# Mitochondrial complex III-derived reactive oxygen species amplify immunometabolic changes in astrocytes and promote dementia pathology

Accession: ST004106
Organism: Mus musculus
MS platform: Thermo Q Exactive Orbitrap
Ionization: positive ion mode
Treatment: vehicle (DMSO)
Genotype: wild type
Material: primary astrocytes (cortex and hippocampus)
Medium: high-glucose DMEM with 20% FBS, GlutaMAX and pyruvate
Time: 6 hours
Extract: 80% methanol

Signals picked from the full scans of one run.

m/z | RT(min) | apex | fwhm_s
128.118 | 0.32 | 1.1e5 | 5
73.076 | 0.41 | 4.0e5 | 21
136.087 | 0.41 | 2.6e5 | 29
113.071 | 0.41 | 2.5e5 | 32
152.082 | 0.41 | 1.9e5 | 28
138.066 | 0.41 | 1.4e5 | 33
138.102 | 0.41 | 1.4e5 | 28
85.040 | 0.41 | 1.4e5 | 24
148.087 | 0.41 | 1.1e5 | 29
190.108 | 0.41 | 1.1e5 | 25
177.113 | 0.41 | 1.1e5 | 29
168.113 | 0.41 | 1.0e5 | 24
176.093 | 0.41 | 9.0e4 | 25
109.076 | 0.41 | 7.3e4 | 37
121.076 | 0.41 | 6.7e4 | 36
99.092 | 0.41 | 5.5e4 | 21
99.074 | 0.41 | 5.0e4 | 20
196.108 | 0.41 | 4.8e4 | 26
162.102 | 0.41 | 4.1e4 | 26
140.118 | 0.41 | 3.9e4 | 21
194.092 | 0.41 | 3.4e4 | 29
115.086 | 0.43 | 2.7e5 | 26
134.071 | 0.43 | 7.8e4 | 30
164.082 | 0.43 | 7.5e4 | 29
108.055 | 0.43 | 5.8e4 | 30
127.086 | 0.50 | 2.0e5 | 34
101.107 | 0.50 | 4.5e4 | 21
122.071 | 0.52 | 4.2e5 | 29
125.082 | 0.52 | 4.1e5 | 26
137.082 | 0.52 | 3.6e5 | 24
151.098 | 0.52 | 2.5e5 | 25
154.097 | 0.52 | 2.4e5 | 24
163.098 | 0.52 | 2.1e5 | 28
126.102 | 0.52 | 1.9e5 | 18
139.098 | 0.52 | 1.7e5 | 22
126.066 | 0.52 | 1.6e5 | 29
155.092 | 0.52 | 1.6e5 | 24
131.081 | 0.52 | 1.4e5 | 29
150.102 | 0.52 | 1.3e5 | 25
128.082 | 0.52 | 1.2e5 | 22
178.108 | 0.52 | 1.2e5 | 20
164.093 | 0.52 | 1.2e5 | 22
142.097 | 0.52 | 1.1e5 | 22
141.077 | 0.52 | 1.0e5 | 22
165.077 | 0.52 | 1.0e5 | 29
116.082 | 0.52 | 9.5e4 | 22
129.102 | 0.52 | 9.4e4 | 29
189.113 | 0.52 | 8.8e4 | 29
182.092 | 0.52 | 8.3e4 | 28
153.077 | 0.52 | 8.0e4 | 18
161.082 | 0.52 | 7.1e4 | 28
142.061 | 0.52 | 6.7e4 | 29
196.119 | 0.52 | 5.9e4 | 18
238.027 | 0.52 | 5.9e4 | 9
156.113 | 0.52 | 5.5e4 | 24
183.087 | 0.52 | 5.3e4 | 18
150.066 | 0.52 | 5.3e4 | 33
114.102 | 0.52 | 5.2e4 | 24
211.119 | 0.52 | 4.8e4 | 26
124.050 | 0.52 | 4.6e4 | 29
135.079 | 0.52 | 4.4e4 | 9
152.118 | 0.52 | 4.0e4 | 21
113.082 | 0.52 | 3.8e4 | 17
111.066 | 0.52 | 3.7e4 | 29
127.098 | 0.52 | 3.6e4 | 24
149.082 | 0.54 | 2.7e5 | 14
197.000 | 0.54 | 2.6e5 | 7
167.092 | 0.54 | 1.7e5 | 17
166.108 | 0.54 | 8.4e4 | 13
99.055 | 0.59 | 3.9e5 | 34
97.076 | 0.59 | 3.7e5 | 29
110.071 | 0.59 | 2.0e5 | 28
145.097 | 0.59 | 1.7e5 | 18
87.092 | 0.59 | 9.0e4 | 21
87.055 | 0.59 | 8.9e4 | 26
153.113 | 0.59 | 8.4e4 | 18
117.066 | 0.59 | 8.2e4 | 91
119.082 | 0.59 | 7.0e4 | 13
144.113 | 0.59 | 6.7e4 | 22
100.050 | 0.59 | 6.6e4 | 29
84.056 | 0.59 | 6.3e4 | 26
144.077 | 0.59 | 5.3e4 | 25
100.087 | 0.59 | 4.9e4 | 21
182.103 | 0.59 | 4.0e4 | 26
130.097 | 0.61 | 1.3e5 | 24
170.092 | 0.61 | 1.1e5 | 29
191.092 | 0.61 | 8.8e4 | 29
184.108 | 0.61 | 8.3e4 | 25
209.103 | 0.61 | 7.5e4 | 20
205.108 | 0.61 | 7.4e4 | 30
183.124 | 0.61 | 5.8e4 | 20
203.103 | 0.61 | 5.2e4 | 15
206.140 | 0.61 | 3.8e4 | 12
102.066 | 0.63 | 1.5e5 | 25
169.108 | 0.63 | 1.1e5 | 20
158.092 | 0.63 | 6.6e4 | 22
219.099 | 0.65 | 2.2e5 | 4
217.119 | 0.65 | 2.0e5 | 15
175.098 | 0.65 | 1.7e5 | 28
193.108 | 0.65 | 1.6e5 | 28
